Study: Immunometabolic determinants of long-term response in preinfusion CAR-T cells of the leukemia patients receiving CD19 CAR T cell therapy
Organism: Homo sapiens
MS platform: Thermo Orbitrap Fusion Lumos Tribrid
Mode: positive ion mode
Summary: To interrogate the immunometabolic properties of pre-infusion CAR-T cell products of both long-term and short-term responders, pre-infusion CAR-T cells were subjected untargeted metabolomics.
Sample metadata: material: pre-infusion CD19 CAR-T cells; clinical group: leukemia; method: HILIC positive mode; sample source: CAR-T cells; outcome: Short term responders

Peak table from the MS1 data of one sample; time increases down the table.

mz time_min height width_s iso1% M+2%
149.2520 6.99 5.1e5 5 - -
600.0187 7.01 1.0e6 7 - -
87.7496 7.01 9.8e5 8 - -
556.9956 7.02 6.6e5 8 - -
133.9824 7.03 6.3e5 6 - -
200.0614 7.03 5.0e5 5 - -
187.0109 7.04 6.9e5 3 - -
789.9912 7.04 6.0e5 5 - -
113.1072 7.05 1.0e6 7 - -
707.9890 7.05 8.4e5 7 70 -
297.9888 7.06 8.5e5 5 - -
80.1309 7.06 6.3e5 12 - -
584.9836 7.07 7.5e5 5 - -
625.9858 7.07 6.5e5 5 - -
305.0842 7.07 5.0e5 6 - -
748.9898 7.08 9.6e5 6 - -
768.9582 7.08 6.6e5 3 - -
366.9754 7.08 6.1e5 6 - -
334.1064 7.08 6.1e5 8 - -
543.9818 7.08 5.5e5 3 - -
104.9979 7.08 4.0e5 5 - -
526.9883 7.08 4.0e5 3 - -
353.9759 7.08 3.5e5 5 - -
202.9692 7.08 3.1e5 10 - -
292.9599 7.09 6.1e5 9 - -
638.9989 7.09 4.3e5 5 - -
435.9791 7.09 4.2e5 6 - -
530.9815 7.09 3.7e5 5 - -
498.1124 7.09 2.5e5 3 - -
374.9628 7.09 5.0e5 9 - -
666.0315 7.09 1.5e5 3 - -
538.9689 7.10 4.5e5 5 - -
502.0264 7.10 4.2e5 4 - -
448.9786 7.10 4.1e5 6 - -
226.9881 7.10 3.8e5 10 - -
420.0230 7.10 3.7e5 4 - -
584.0294 7.10 2.9e5 5 - -
338.0200 7.11 6.6e5 5 - -
174.0137 7.11 5.1e5 6 - -
256.0168 7.11 4.2e5 5 - -
74.0964 7.12 1.0e6 5 - -
359.1244 7.12 4.5e5 8 - -
128.9534 7.12 4.2e5 11 - -
167.0896 7.12 2.8e5 160 - -
252.1035 7.12 1.9e5 6 - -
386.1243 7.12 1.3e5 9 - -
224.1987 7.13 3.9e5 12 - -
430.1620 7.13 2.9e5 4 - -
174.0293 7.13 1.8e5 11 - -
115.0865 7.14 6.6e5 14 - -
81.0447 7.14 2.6e5 14 - -
194.1175 7.14 2.1e5 7 - -
341.1572 7.14 1.7e5 11 - -
141.0715 7.14 1.5e5 9 - -
343.1733 7.14 1.2e5 12 - -
399.1991 7.14 9.7e4 10 - -
348.9861 7.15 4.7e5 3 - -
531.0870 7.15 2.6e5 5 - -
430.9892 7.15 2.3e5 4 - -
512.9918 7.15 2.1e5 3 - -
367.1726 7.15 9.7e4 7 - -
142.1591 7.15 9.0e4 9 - -
184.9799 7.16 6.2e5 4 - -
266.9832 7.16 5.4e5 3 - -
162.9977 7.16 4.7e5 4 - -
344.9847 7.16 2.8e5 12 - -
427.1039 7.16 2.5e5 4 - -
164.9300 7.16 1.5e5 16 - -
355.1729 7.16 9.1e4 4 - -
693.0848 7.17 8.1e5 9 25 24
546.8940 7.17 1.5e5 5 - -
216.0996 7.17 1.2e5 5 - -
312.0046 7.17 1.1e5 4 - -
135.0028 7.17 9.1e4 7 - -
329.1572 7.18 2.6e5 16 - -
173.0784 7.18 2.2e5 17 - -
464.8913 7.18 1.7e5 7 - -
325.1620 7.18 1.4e5 9 - -
488.9276 7.18 1.2e5 9 - -
147.9981 7.18 9.1e4 4 - -
387.1992 7.19 1.0e5 5 - -
362.9574 7.19 1.0e5 9 - -
436.3401 7.19 1.0e5 8 - -
403.1939 7.19 9.4e4 6 - -
381.1885 7.20 1.2e5 7 - -
115.1229 7.20 1.1e5 3 - -
625.1535 7.21 1.0e6 7 19 9
341.0286 7.21 5.5e5 14 - -
707.1559 7.21 4.7e5 8 - -
423.0318 7.21 3.3e5 9 - -
789.1587 7.21 2.9e5 4 - -
561.1148 7.21 2.7e5 3 - -
450.0510 7.21 2.2e5 3 - -
449.0716 7.21 2.2e5 6 - -
387.0550 7.21 2.0e5 13 - -
587.0375 7.21 2.0e5 4 - -
505.0349 7.21 1.9e5 6 - -
343.0255 7.21 1.8e5 6 - -
261.1091 7.21 1.6e5 2 - -
269.1362 7.21 1.2e5 8 - -
